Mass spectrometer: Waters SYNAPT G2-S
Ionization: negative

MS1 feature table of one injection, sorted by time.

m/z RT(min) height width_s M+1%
241.884 0.24 3.2e2 11 -
217.119 0.62 2.1e3 4 -
145.098 0.62 2.0e3 6 -
126.003 0.64 1.6e3 3 -
154.017 0.65 8.6e2 7 -
351.058 0.67 5.3e3 7 -
177.040 0.67 5.0e3 7 -
215.033 0.67 4.2e3 5 -
387.115 0.67 3.6e3 5 -
451.112 0.67 3.6e3 3 -
300.040 0.67 3.2e3 4 -
711.222 0.67 2.6e3 4 -
503.163 0.67 2.5e3 4 -
391.102 0.67 2.4e3 4 -
256.059 0.67 2.4e3 3 -
628.178 0.67 2.4e3 4 -
124.991 0.67 2.3e3 6 -
835.286 0.67 2.2e3 4 -
182.012 0.67 2.0e3 3 -
549.168 0.67 1.6e3 4 -
185.057 0.67 1.3e3 4 -
790.235 0.67 1.3e3 3 -
180.034 0.67 1.2e3 3 -
212.023 0.67 1.2e3 8 -
221.067 0.67 1.1e3 6 -
143.034 0.67 8.5e2 4 -
132.030 0.67 7.8e2 4 -
281.088 0.67 6.6e2 5 -
308.098 0.67 6.4e2 5 -
117.019 0.69 4.9e3 4 -
703.192 0.69 4.7e3 4 -
144.030 0.69 2.9e3 4 -
175.014 0.69 1.2e3 3 -
289.068 0.69 1.1e3 4 -
242.078 0.69 1.1e3 5 -
113.024 0.69 1.1e3 7 -
298.024 0.69 6.9e2 4 -
258.074 0.69 6.4e2 5 -
171.006 0.69 6.3e2 6 -
253.050 0.69 6.0e2 7 -
152.996 0.69 5.7e2 4 -
173.057 0.71 4.6e3 4 -
273.028 0.71 4.2e3 4 -
111.019 0.71 4.1e3 4 -
241.980 0.71 2.2e3 3 -
119.035 0.71 1.8e3 4 -
747.271 0.71 1.7e3 6 -
207.051 0.71 1.1e3 4 -
187.109 0.71 8.7e2 6 -
876.315 0.71 7.3e2 6 -
211.001 0.71 5.5e2 4 -
229.047 0.71 4.7e2 4 -
114.018 0.71 4.5e2 7 -
159.030 0.72 4.5e3 6 -
258.025 0.72 2.9e3 4 -
106.980 0.72 2.5e3 3 -
317.074 0.72 2.2e3 7 -
146.045 0.72 1.8e3 4 -
337.078 0.72 1.6e3 5 -
158.046 0.72 1.5e3 8 -
149.009 0.72 1.5e3 4 -
293.053 0.72 1.5e3 4 -
194.997 0.72 1.4e3 6 -
314.019 0.72 1.3e3 5 -
303.059 0.72 6.8e2 5 -
164.986 0.72 4.2e2 5 -
188.056 0.74 3.2e3 7 -
115.039 0.74 1.6e3 6 -
252.055 0.74 1.4e3 5 -
311.037 0.74 1.4e3 4 -
234.992 0.74 1.4e3 5 -
287.136 0.74 1.3e3 5 -
157.014 0.74 1.3e3 7 -
226.020 0.74 1.1e3 4 -
152.986 0.74 9.9e2 9 -
282.030 0.74 9.5e2 5 -
142.051 0.74 9.3e2 8 -
178.018 0.74 8.7e2 6 -
236.023 0.74 6.3e2 5 -
232.047 0.74 6.0e2 6 -
187.072 0.77 3.8e3 4 -
492.963 0.77 2.3e3 5 -
111.242 0.77 1.2e3 6 -
857.245 0.77 7.1e2 11 -
111.218 0.77 6.2e2 6 -
434.957 0.77 4.5e2 5 -
258.990 0.77 4.3e2 19 -
235.041 0.79 2.6e3 7 -
191.342 0.79 1.2e3 5 -
473.915 0.79 1.1e3 7 -
265.049 0.79 9.8e2 4 -
301.973 0.79 8.3e2 3 -
245.030 0.79 7.6e2 5 -
111.235 0.79 7.1e2 4 -
391.968 0.79 6.1e2 4 -
1181.350 0.80 4.6e3 4 46
635.013 0.80 2.9e3 6 30
650.987 0.80 2.2e3 6 22
208.028 0.80 2.0e3 8 -
331.127 0.80 1.5e3 3 -
